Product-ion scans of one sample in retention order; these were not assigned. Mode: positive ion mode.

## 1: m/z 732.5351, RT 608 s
173.073 9
306.208 8
322.221 10
352.220 10
706.484 8
727.305 9
728.549 8
729.720 8
730.973 8
732.533 100

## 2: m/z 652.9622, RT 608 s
101.097 23
274.995 26
337.158 23
378.366 22
599.858 25
649.461 24
650.469 25
650.930 40
651.188 24
652.966 100

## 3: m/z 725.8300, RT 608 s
495.267 5
551.328 4
663.453 12
664.463 5
685.436 100
686.441 47
687.435 11
723.596 5
723.854 7
725.822 17

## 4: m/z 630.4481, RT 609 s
117.087 8
173.075 9
192.109 9
265.146 10
272.147 9
293.162 9
316.914 10
627.963 14
628.520 10
630.450 100

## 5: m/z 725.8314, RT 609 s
299.290 5
433.187 5
663.448 11
685.437 100
686.439 23
687.441 10
722.505 9
723.228 6
723.530 8
725.827 49

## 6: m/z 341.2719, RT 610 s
172.032 6
183.103 8
201.174 9
204.982 5
224.962 6
258.108 7
281.138 4
295.061 6
339.285 6
341.270 100

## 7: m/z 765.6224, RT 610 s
101.069 29
291.209 9
364.256 9
409.924 9
454.656 11
706.489 11
741.201 9
761.767 10
763.566 11
765.624 100

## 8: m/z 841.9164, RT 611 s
217.107 20
258.167 13
351.240 13
838.230 15
838.562 16
838.889 15
839.623 15
839.927 14
840.330 26
841.914 100

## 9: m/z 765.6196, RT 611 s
101.070 7
293.189 10
410.740 9
416.321 6
448.949 7
732.535 8
740.535 12
762.053 7
763.586 7
765.621 100

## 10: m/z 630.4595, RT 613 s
135.006 67
139.079 59
167.065 100
256.118 59
387.181 84
435.266 80
503.306 65
627.314 80
627.970 80
628.583 69

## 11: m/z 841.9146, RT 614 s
291.203 11
789.216 13
837.693 11
838.242 27
838.732 13
839.585 13
839.664 17
839.897 16
840.074 13
841.918 100

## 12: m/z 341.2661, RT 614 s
189.008 5
190.906 7
191.066 5
223.132 5
238.131 6
265.147 5
283.018 6
339.175 15
339.360 6
341.264 100

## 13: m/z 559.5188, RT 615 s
109.102 7
141.126 9
229.079 8
391.290 7
464.974 7
490.108 7
557.256 12
557.382 11
557.438 10
559.521 100

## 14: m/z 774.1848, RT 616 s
166.129 20
264.165 13
409.273 13
438.286 30
652.963 13
770.254 24
770.537 17
770.618 42
771.615 23
774.196 100

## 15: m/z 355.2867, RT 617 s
161.022 4
162.923 5
177.984 6
237.175 5
333.854 4
351.355 3
353.197 4
353.266 10
353.352 12
355.283 100

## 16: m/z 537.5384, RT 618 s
175.007 9
183.115 9
281.306 14
282.282 69
283.279 26
299.312 19
301.822 10
534.344 12
535.256 15
537.535 100

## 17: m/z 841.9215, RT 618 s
730.861 11
792.903 10
837.566 32
838.229 19
838.581 20
838.900 12
839.590 12
839.645 12
839.922 12
841.919 100

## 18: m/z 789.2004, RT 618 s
365.752 10
448.299 10
520.360 13
713.500 10
734.802 9
785.587 11
786.662 10
787.165 13
787.519 12
789.202 100

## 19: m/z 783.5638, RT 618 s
115.075 11
150.092 11
542.848 13
615.501 14
720.279 13
760.198 16
771.527 14
781.843 21
782.045 16
783.570 100

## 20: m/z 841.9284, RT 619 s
637.033 11
785.626 10
789.519 15
837.578 32
837.901 24
838.232 42
839.594 17
839.659 16
840.094 11
841.919 100

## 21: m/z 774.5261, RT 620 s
163.011 10
360.266 12
411.310 11
441.302 9
604.995 11
609.415 11
769.497 11
770.621 35
771.608 28
774.528 100

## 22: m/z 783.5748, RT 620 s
179.029 16
247.829 23
409.787 16
726.159 14
768.283 20
780.531 14
781.531 15
781.794 28
782.029 54
783.572 100

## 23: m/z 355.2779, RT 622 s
129.981 47
141.109 43
201.040 40
226.959 30
287.078 33
297.129 33
353.160 32
353.235 65
353.269 33
353.345 100

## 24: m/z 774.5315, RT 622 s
176.995 34
253.847 40
357.343 31
511.999 32
690.988 44
698.288 40
706.488 32
762.344 32
770.624 100
771.515 45

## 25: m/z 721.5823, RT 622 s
220.109 54
383.266 54
418.302 53
467.807 100
561.364 68
680.794 54
685.431 59
718.413 56
718.783 53
719.517 72

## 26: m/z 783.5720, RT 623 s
175.135 12
270.222 13
467.314 14
725.809 19
726.171 17
744.174 12
759.511 14
781.619 14
782.037 61
783.568 100

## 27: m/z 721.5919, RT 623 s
159.053 12
259.166 8
351.219 8
438.289 8
505.316 9
513.022 10
586.431 8
615.474 9
718.637 8
721.594 100

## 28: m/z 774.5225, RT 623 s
117.089 12
118.094 13
214.145 11
233.172 12
234.838 11
618.955 14
699.454 13
770.629 13
771.602 12
774.533 100

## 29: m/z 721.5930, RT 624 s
99.123 6
115.081 8
215.148 11
235.158 7
306.201 8
385.994 6
656.518 7
717.647 7
718.518 12
721.592 100

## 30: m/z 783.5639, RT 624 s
244.168 12
403.280 12
554.366 15
767.776 17
780.868 18
781.115 14
781.396 14
781.592 17
782.034 81
783.571 100
